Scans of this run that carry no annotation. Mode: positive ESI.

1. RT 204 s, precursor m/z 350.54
151.25:4 169.25:4 173.54:7 173.55:5 289.44:4 310.44:4 332.48:4 332.51:4 333.44:6 333.47:9 350.47:26 350.51:27 350.54:100 350.58:5

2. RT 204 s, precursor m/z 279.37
149.17:16 172.09:4 201.25:8 216.13:6 217.35:3 219.27:32 219.33:5 233.36:8 247.35:11 261.35:3 261.38:24 279.37:100 279.41:48 279.45:12

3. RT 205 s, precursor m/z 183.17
57.00:18 73.01:11 81.15:5 91.04:7 95.18:6 98.07:6 114.08:100 119.09:5 123.20:17 132.10:15 137.23:5 142.10:20 160.13:7 183.28:6

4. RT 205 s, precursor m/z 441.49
173.55:14 284.41:100 286.43:48 314.45:20 315.46:11 343.46:9 361.45:9 361.48:8 407.50:18 407.54:19 412.59:11 424.54:10 425.53:17 425.57:14

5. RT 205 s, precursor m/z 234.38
72.12:7 74.13:9 110.17:25 114.17:5 116.19:9 128.20:14 152.22:9 174.30:15 194.12:9 202.31:15 202.32:10 234.34:11 234.38:100 234.42:7

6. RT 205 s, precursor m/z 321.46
146.85:3 150.24:3 173.54:4 259.40:7 275.41:3 289.40:6 303.40:3 303.43:14 303.47:3 304.42:4 321.43:8 321.46:100 321.50:34 321.54:4

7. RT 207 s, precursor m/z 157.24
55.07:8 67.12:5 69.14:9 79.13:54 91.14:12 93.16:100 95.14:13 95.18:5 97.16:100 105.15:3 111.19:46 121.18:31 139.21:92 157.24:9

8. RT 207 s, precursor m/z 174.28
69.14:5 79.13:22 93.16:54 97.16:44 111.19:35 114.20:5 121.18:14 139.21:100 157.24:62 174.30:3

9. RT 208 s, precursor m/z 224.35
58.12:10 79.13:15 91.14:9 93.16:51 98.07:10 114.08:100 121.18:21 132.10:16 142.10:54 160.13:21 165.22:32 224.31:10 224.35:89 224.39:49

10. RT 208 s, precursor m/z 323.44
213.28:4 255.33:7 263.36:4 273.36:11 277.39:3 287.39:35 291.39:6 291.42:3 305.42:28 305.45:5 306.40:4 323.44:100 323.48:38 323.52:9

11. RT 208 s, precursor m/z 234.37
74.13:4 110.17:12 116.19:5 128.20:8 152.22:5 158.22:5 174.30:17 175.26:7 194.12:5 202.31:8 202.32:12 234.34:7 234.38:100 234.42:7

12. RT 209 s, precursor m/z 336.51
70.13:10 146.85:5 161.26:4 173.54:5 208.25:5 273.39:5 287.39:5 295.42:5 305.41:6 305.45:5 319.44:22 336.48:24 336.51:100 336.55:83

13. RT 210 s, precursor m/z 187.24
57.09:10 81.15:10 85.15:8 88.11:7 95.14:7 109.17:11 113.17:29 130.12:21 137.20:13 151.18:12 156.17:100 169.21:63 174.19:56 187.24:15

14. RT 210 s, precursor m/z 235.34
130.19:29 132.18:23 157.23:19 158.22:61 173.54:4 175.26:100 186.24:4 189.11:3 212.15:5 217.31:9 218.30:6 235.34:34 235.38:4 235.39:15

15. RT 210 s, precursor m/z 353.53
167.25:9 173.54:6 184.29:9 212.31:11 307.48:8 321.43:5 325.51:35 326.51:5 335.46:5 335.50:5 336.44:6 353.49:10 353.53:100 353.56:5

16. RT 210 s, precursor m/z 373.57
279.36:2 285.43:37 286.43:4 293.39:3 311.42:3 321.42:5 339.44:6 339.48:3 357.47:3 358.53:8 373.47:3 373.51:7 373.55:4 373.57:100

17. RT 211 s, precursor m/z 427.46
71.16:3 85.19:4 111.15:4 129.18:4 241.36:3 269.38:41 270.38:4 271.40:20 285.39:4 299.42:6 300.43:4 393.51:4 427.46:100 427.60:5

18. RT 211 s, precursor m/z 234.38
110.17:7 128.20:6 130.19:5 132.18:4 152.22:3 158.22:11 174.30:17 175.26:18 194.12:5 202.31:5 202.32:12 234.34:9 234.38:100 234.42:6

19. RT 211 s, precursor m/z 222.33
58.12:12 91.14:28 112.08:6 119.17:10 148.22:8 161.24:16 162.25:8 176.28:20 178.30:5 190.27:13 204.30:39 222.33:100 222.37:33 222.41:23

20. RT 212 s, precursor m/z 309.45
59.11:32 246.32:7 247.39:7 249.37:6 263.40:6 273.39:7 277.39:8 291.39:7 291.42:26 292.41:15 309.41:14 309.45:100 309.49:40 309.53:8

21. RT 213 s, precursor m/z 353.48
167.25:8 173.54:5 184.29:8 212.31:9 296.45:3 307.48:8 321.43:7 325.51:27 335.46:5 335.50:7 336.44:5 353.48:9 353.53:100 353.56:8

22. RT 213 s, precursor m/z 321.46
173.54:6 247.36:4 259.40:8 261.38:5 276.40:5 285.41:5 289.40:9 303.40:6 303.43:19 304.42:9 321.43:12 321.46:100 321.50:35 321.54:5

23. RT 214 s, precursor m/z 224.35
58.12:11 73.01:9 79.13:14 91.14:10 93.16:51 114.08:75 121.18:20 132.10:46 142.10:29 160.13:49 165.22:32 224.31:14 224.35:100 224.39:58

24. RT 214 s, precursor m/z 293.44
136.21:6 173.54:6 205.30:6 231.38:5 247.35:9 248.37:6 257.38:7 275.37:5 275.41:25 276.40:5 293.24:6 293.40:20 293.44:100 293.48:17

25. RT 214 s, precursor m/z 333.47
83.13:66 86.15:93 110.17:24 111.15:62 114.20:18 125.18:100 128.20:66 142.23:47 152.22:17 173.55:21 184.28:60 202.31:75 206.25:20 316.45:27

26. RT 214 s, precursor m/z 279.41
59.11:4 149.17:24 172.09:5 173.54:6 201.25:12 216.13:9 219.27:36 234.34:5 247.35:8 261.38:11 262.37:5 279.37:100 279.41:59 279.45:14

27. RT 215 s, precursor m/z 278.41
149.17:3 201.25:5 214.13:3 218.33:6 219.27:22 232.36:3 246.36:6 247.35:3 260.39:8 261.38:5 278.38:7 278.41:100 278.45:76 278.49:9

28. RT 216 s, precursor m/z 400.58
99.14:45 111.15:27 127.16:69 145.19:19 155.19:100 169.22:87 173.22:28 173.54:25 187.25:61 319.43:20 347.46:27 365.45:25 365.49:30 383.52:17

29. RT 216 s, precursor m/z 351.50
173.54:24 291.42:10 305.42:15 310.43:10 319.45:12 333.44:13 333.47:25 334.46:18 334.53:9 335.46:12 351.47:34 351.50:100 351.54:56 351.58:10

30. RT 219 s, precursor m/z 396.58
126.18:36 140.21:27 141.19:19 158.24:23 170.26:26 173.54:18 182.26:53 200.29:100 218.32:60 379.49:15 379.52:14 396.52:15 396.56:18 396.60:35

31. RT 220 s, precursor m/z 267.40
136.21:13 179.25:8 196.29:15 203.32:16 207.28:7 221.35:13 222.33:7 231.34:38 231.38:6 249.37:62 249.41:8 250.35:14 267.40:100 267.44:33

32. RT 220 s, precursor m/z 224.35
58.12:11 79.13:17 91.14:11 93.16:53 98.07:10 114.08:100 121.18:21 132.11:20 142.10:53 160.13:24 165.22:34 224.31:12 224.35:93 224.39:90

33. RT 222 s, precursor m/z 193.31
96.15:2 108.07:1 137.22:15 149.22:2 150.23:6 178.27:13 193.31:100

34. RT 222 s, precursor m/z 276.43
85.15:11 108.19:6 113.17:19 131.20:4 146.24:3 173.54:3 179.28:5 181.27:4 194.12:5 241.35:3 258.39:4 276.40:17 276.43:100 276.47:20

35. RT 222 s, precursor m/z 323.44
173.54:11 247.35:6 259.33:8 263.36:6 277.39:7 291.39:100 292.39:8 305.42:14 305.45:12 306.40:7 306.44:6 323.44:53 323.48:71 323.52:28

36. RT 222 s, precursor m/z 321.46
173.54:11 229.32:15 230.33:4 243.35:4 261.38:6 275.41:7 289.40:30 303.43:34 304.42:10 304.44:5 321.43:8 321.46:100 321.50:33 321.54:7

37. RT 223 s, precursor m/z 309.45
59.11:26 173.54:9 188.29:8 246.36:11 247.39:6 250.35:6 274.38:9 277.39:12 291.42:24 292.41:15 309.42:16 309.45:100 309.49:44 309.53:8

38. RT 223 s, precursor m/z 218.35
69.14:11 79.13:5 86.15:3 87.13:4 96.18:13 114.20:100 115.09:7 132.23:15 177.15:11 200.33:31 218.33:9 218.35:13 218.37:32

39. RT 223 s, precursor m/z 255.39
70.13:12 98.16:100 107.19:7 121.22:7 130.21:19 195.29:8 195.31:25 195.31:10 237.36:7 238.34:10 255.39:95 255.42:17 255.43:7 255.44:13

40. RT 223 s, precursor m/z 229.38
55.11:7 67.12:4 70.13:26 72.15:35 81.15:6 95.18:7 109.17:5 109.21:4 130.22:100 133.23:6 151.26:5 179.28:5 215.34:4 229.38:8

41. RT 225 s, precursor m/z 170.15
55.11:17 55.99:24 83.13:13 110.17:82 115.09:100 128.20:16 129.08:31 138.19:19 147.11:28 170.21:56 170.25:40 170.26:32 170.29:58 170.32:15

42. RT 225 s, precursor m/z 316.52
84.16:7 85.15:7 87.13:7 102.19:6 115.15:5 159.22:21 176.27:22 216.34:86 217.34:5 281.38:5 316.47:17 316.49:4 316.50:17 316.53:100

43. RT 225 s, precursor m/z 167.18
81.11:14 81.15:37 95.18:15 109.17:50 113.13:23 123.20:17 127.20:15 128.15:28 137.16:35 141.15:100 141.19:13 151.20:18 151.23:16 159.18:67

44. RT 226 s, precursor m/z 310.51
124.23:18 135.18:6 161.26:11 184.32:6 282.50:6 292.41:7 293.40:10 293.44:11 310.40:5 310.43:16 310.45:7 310.47:36 310.51:100 310.54:13

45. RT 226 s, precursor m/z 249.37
188.28:11 203.32:12 216.30:17 231.34:100 249.37:42

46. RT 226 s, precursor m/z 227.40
55.11:10 83.17:6 100.21:100 209.37:23 227.40:41

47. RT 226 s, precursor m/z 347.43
173.55:13 242.32:15 285.37:69 286.37:10 297.34:21 303.40:28 315.37:17 329.40:99 329.48:10 330.41:11 347.43:100 347.47:29 347.50:98 347.54:22

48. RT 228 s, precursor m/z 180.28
57.02:69 93.16:5 98.09:11 110.17:13 116.12:5 120.20:30 138.19:16 152.22:4 162.25:5 173.55:4 180.24:9 180.28:100 180.32:7 180.35:6

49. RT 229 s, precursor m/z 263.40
70.13:13 144.22:11 158.25:22 174.26:9 185.29:7 198.27:6 203.32:4 213.31:47 216.32:20 231.34:33 245.37:28 263.36:6 263.40:100 263.44:4

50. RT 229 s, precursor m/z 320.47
138.19:5 202.32:9 230.38:64 231.39:4 240.38:4 258.40:23 276.43:10 289.40:9 302.44:4 303.43:5 320.43:4 320.47:100 320.50:50 320.54:45

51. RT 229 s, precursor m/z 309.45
59.11:18 120.20:38 123.20:20 162.24:19 247.39:6 249.37:6 277.39:13 291.39:6 291.42:23 292.41:11 309.41:17 309.45:100 309.49:32 309.53:7

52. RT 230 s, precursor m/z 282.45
173.54:3 204.30:2 208.30:2 208.34:5 238.34:2 250.35:4 264.38:5 264.42:5 265.38:2 282.38:5 282.41:11 282.45:100 282.49:14 282.50:2

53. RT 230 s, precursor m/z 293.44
124.20:4 203.35:8 220.35:3 231.38:27 247.39:5 248.37:3 249.41:13 261.38:5 275.37:5 275.41:30 276.40:7 293.40:15 293.44:100 293.48:12

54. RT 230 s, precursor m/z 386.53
89.15:30 130.29:16 133.22:35 154.24:16 173.54:25 195.32:21 239.39:100 307.39:16 325.41:18 335.45:25 353.44:27 353.47:43 371.46:17 371.50:16

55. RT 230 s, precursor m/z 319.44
138.19:8 168.23:9 173.55:9 195.30:7 202.32:11 230.38:100 240.38:8 258.40:47 270.36:7 276.43:20 301.42:10 319.45:34 319.48:50 319.52:16

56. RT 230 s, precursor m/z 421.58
120.20:10 126.18:11 140.21:11 173.54:11 389.52:13 403.51:13 403.55:11 404.54:24 404.58:11 405.53:9 421.54:21 421.58:100 421.62:48 421.65:11

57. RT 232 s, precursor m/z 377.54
135.21:7 136.21:7 173.54:28 238.34:12 297.39:7 299.44:8 316.47:8 325.41:6 343.44:6 359.52:11 377.51:100 377.55:55 377.59:27 377.62:11

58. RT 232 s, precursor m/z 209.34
59.11:100 85.04:21 86.05:4 89.15:36 103.07:4 103.18:49 133.22:10 173.54:5 191.31:23 209.30:8 209.34:18 209.34:9 209.36:4 209.37:5

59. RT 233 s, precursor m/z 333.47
173.55:6 241.34:10 242.34:11 273.39:9 283.39:4 288.41:4 301.42:100 302.42:15 315.45:8 316.47:4 333.44:5 333.48:76 333.51:29 333.55:6

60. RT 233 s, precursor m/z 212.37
84.16:16 85.04:3 89.04:4 138.26:58 173.54:2 180.28:3 194.27:2 212.30:3 212.34:3 212.35:2 212.37:100

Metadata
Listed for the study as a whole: Synechococcus, environmental samples
Acquired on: Orbitrap ID-X
Sample: extract: PPL solid-phase extraction; method: Orbitrap ID-X, positive mode, MS2; material: marine dissolved organic matter
Dataset: DOM Interlab-LCMS 2021 - lab13
Repository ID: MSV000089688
